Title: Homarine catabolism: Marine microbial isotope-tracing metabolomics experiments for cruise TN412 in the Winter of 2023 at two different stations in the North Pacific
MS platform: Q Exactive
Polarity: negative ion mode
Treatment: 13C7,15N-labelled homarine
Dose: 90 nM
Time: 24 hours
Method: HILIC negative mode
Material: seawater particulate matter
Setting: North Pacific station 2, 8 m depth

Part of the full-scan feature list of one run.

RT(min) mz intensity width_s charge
22.34 138.030 1.7e5 31 -
22.34 139.050 1.6e5 37 -
22.34 174.067 1.2e5 11 -
22.34 176.082 9.5e4 12 -
22.34 141.001 8.7e4 35 -
22.34 161.082 8.2e4 24 -
22.34 211.073 6.0e4 14 -
22.34 123.038 5.7e4 55 -
22.34 148.062 5.7e4 16 -
22.34 141.066 5.3e4 43 -
22.34 155.035 5.2e4 36 -
22.34 123.067 4.6e4 9 -
22.34 207.088 4.5e4 9 -
22.34 127.014 4.3e4 20 -
22.34 131.043 4.0e4 8 -
22.34 243.100 4.0e4 8 -
22.35 156.056 8.7e4 25 -
22.35 107.037 8.5e4 10 -
22.35 185.083 8.1e4 19 -
22.35 186.933 5.2e4 32 -
22.35 220.084 4.8e4 7 -
22.35 99.055 4.6e4 30 -
22.35 180.041 3.6e4 30 -
22.35 230.068 3.5e4 13 -
22.38 157.011 5.1e4 19 -
22.38 164.065 4.5e4 30 -
22.38 117.928 4.1e4 31 -
22.38 129.045 3.4e4 6 -
22.40 203.093 7.5e4 27 -
22.40 158.071 6.5e4 43 -
22.40 215.094 4.5e4 7 -
22.40 153.066 4.4e4 23 -
22.41 173.083 1.4e5 46 -
22.41 225.089 5.8e4 36 -
22.41 229.084 5.7e4 45 -
22.41 119.043 5.2e4 14 -
22.41 246.100 5.0e4 21 -
22.41 192.077 4.6e4 15 -
22.41 215.068 3.9e4 25 -
22.41 112.003 3.8e4 18 -
22.43 88.003 4.7e4 23 -
22.43 185.046 4.3e4 14 -
22.46 112.984 3.6e4 7 -
22.48 214.081 1.2e5 63 -
22.48 61.998 1.1e5 434 -
22.48 93.020 5.4e4 30 -
22.49 218.068 6.5e4 30 -
22.49 169.051 6.5e4 18 -
22.49 226.073 6.2e4 20 -
22.49 69.016 5.8e4 7 -
22.49 171.138 3.9e4 27 -
22.49 182.047 3.7e4 11 -
22.51 215.009 5.5e4 7 -
22.51 203.928 4.6e4 12 -
22.51 212.132 3.9e4 107 -
22.52 89.013 2.7e5 6 -
22.52 137.035 2.7e5 12 -
22.52 187.062 2.7e5 6 -
22.52 120.019 2.3e5 6 -
22.52 96.008 2.2e5 6 -
22.52 84.019 2.0e5 6 -
22.52 138.030 1.9e5 6 -
22.52 172.062 1.9e5 6 -
22.52 135.030 1.7e5 8 -
22.52 114.018 1.5e5 6 -
22.52 94.003 1.5e5 6 -
22.52 117.020 1.5e5 5 -
22.52 210.059 1.3e5 9 -
22.52 104.024 1.3e5 6 -
22.52 135.019 1.3e5 4 -
22.52 193.073 1.3e5 6 -
22.52 198.078 1.3e5 20 -
22.52 216.089 1.3e5 5 -
22.52 151.050 1.2e5 6 -
22.52 119.060 1.2e5 21 -
22.52 97.003 1.2e5 6 -
22.52 176.046 1.1e5 7 -
22.52 158.046 1.1e5 6 -
22.52 159.030 1.1e5 8 -
22.52 174.078 1.0e5 12 -
22.52 183.067 1.0e5 16 -
22.52 143.035 9.3e4 20 -
22.52 210.078 9.1e4 6 -
22.52 117.045 8.8e4 6 -
22.52 191.093 8.7e4 6 -
22.52 162.030 8.5e4 7 -
22.52 176.057 7.9e4 13 -
22.52 255.100 7.7e4 17 -
22.52 207.088 7.6e4 6 -
22.52 190.062 7.6e4 10 -
22.52 200.094 7.4e4 13 -
22.52 220.084 6.9e4 6 -
22.52 141.066 6.6e4 12 -
22.52 167.057 6.5e4 25 -
22.52 230.105 6.4e4 17 -
22.52 196.062 6.4e4 8 -
22.52 109.003 6.2e4 26 -
22.52 189.041 5.9e4 15 -
22.52 199.073 5.7e4 18 -
22.52 78.918 5.7e4 50 -
22.52 170.046 5.5e4 12 -
22.52 137.071 5.4e4 16 -
22.52 164.065 5.3e4 8 -
22.52 103.029 5.3e4 7 -
22.52 156.041 5.1e4 20 -
22.52 215.094 4.6e4 6 -
22.52 146.046 4.2e4 28 -
22.52 188.094 4.0e4 16 -
22.54 123.019 1.8e5 6 -
22.54 201.078 1.3e5 8 -
22.54 228.089 8.2e4 37 -
22.54 182.056 5.3e4 38 -
22.54 174.974 4.4e4 26 -
22.55 124.039 4.4e4 19 -
22.57 61.115 1.8e5 34 -
22.57 95.979 4.3e4 42 -
22.60 174.940 5.6e4 122 -
22.60 111.936 4.1e4 7 -
22.60 214.933 4.1e4 27 -
22.60 261.913 3.5e4 8 -
22.62 262.912 3.6e4 13 -
22.62 263.912 3.4e4 7 -
22.63 61.017 2.0e5 6 -
22.63 148.112 4.5e4 24 -
22.65 211.912 6.3e4 14 -
22.65 212.235 4.6e4 11 -
22.71 61.998 8.0e4 32 -
22.71 226.924 4.2e4 15 -
22.71 283.630 3.7e4 20 -
22.72 61.036 6.5e4 11 -
22.72 212.017 4.0e4 43 -
22.74 61.001 3.0e5 7 -
22.74 180.041 3.4e4 10 -
22.76 129.055 4.2e4 7 -
22.76 88.003 3.8e4 7 -
22.77 215.009 5.1e4 31 -
22.79 158.072 4.1e4 11 -
22.79 80.024 3.3e4 16 -
22.80 84.044 5.3e4 41 -
22.80 166.952 4.7e4 24 -
22.80 226.073 3.8e4 18 -
22.82 124.039 5.1e4 18 -
22.83 246.100 3.3e4 8 -
22.85 112.984 4.2e4 29 -
22.86 61.017 1.6e5 8 -
22.86 157.011 3.5e4 8 -
22.88 115.029 9.9e4 16 -
22.88 244.084 4.5e4 26 -
22.88 243.100 4.4e4 23 -
22.88 225.089 4.2e4 14 -
22.88 132.039 4.0e4 21 -
22.88 211.073 3.9e4 13 -
22.88 170.047 3.7e4 12 -
22.88 226.922 3.6e4 33 -
22.88 188.093 3.4e4 7 -
22.89 78.918 4.3e4 17 -
22.89 230.105 3.6e4 7 -
22.89 255.100 3.4e4 13 -
22.91 198.956 4.0e4 23 -
22.91 146.046 3.8e4 20 -
22.93 199.073 4.6e4 18 -
22.93 221.068 3.6e4 7 -
22.94 220.944 4.2e4 25 -
22.96 156.907 3.6e4 15 -
22.97 206.068 3.8e4 9 -
22.97 311.898 3.4e4 5 -
22.99 124.014 6.8e4 18 -
22.99 148.062 4.9e4 17 -
22.99 215.068 3.6e4 18 -
23.00 117.928 3.4e4 10 -
23.02 61.017 3.1e5 6 -
23.02 91.021 1.3e5 14 -
23.02 192.077 4.5e4 25 -
23.03 61.001 1.7e5 5 -
23.03 192.972 1.2e5 61 -
23.03 121.028 1.0e5 47 -
23.03 98.966 7.9e4 50 -
23.03 108.027 4.7e4 11 -
23.03 139.062 4.2e4 6 -
23.03 153.041 3.8e4 11 -
23.03 106.016 3.7e4 8 -
23.03 164.057 3.3e4 7 -
23.05 61.037 4.7e4 10 -
23.05 171.138 3.9e4 10 -
23.08 61.017 1.5e5 5 -
23.08 76.997 4.6e4 5 -
23.08 271.901 3.7e4 8 -
23.11 76.003 1.4e5 21 -
23.11 191.975 9.8e4 131 -
23.11 263.912 5.9e4 39 -
23.11 153.066 4.6e4 13 -
23.11 199.073 3.7e4 6 -
23.11 80.024 3.6e4 15 -
23.13 83.032 4.5e4 21 -
23.13 272.924 3.5e4 8 -
23.13 164.065 3.4e4 10 -
23.14 134.981 2.5e5 79 -
23.14 206.952 1.9e5 135 -
23.14 170.056 4.0e4 6 -
23.14 190.918 4.0e4 41 -
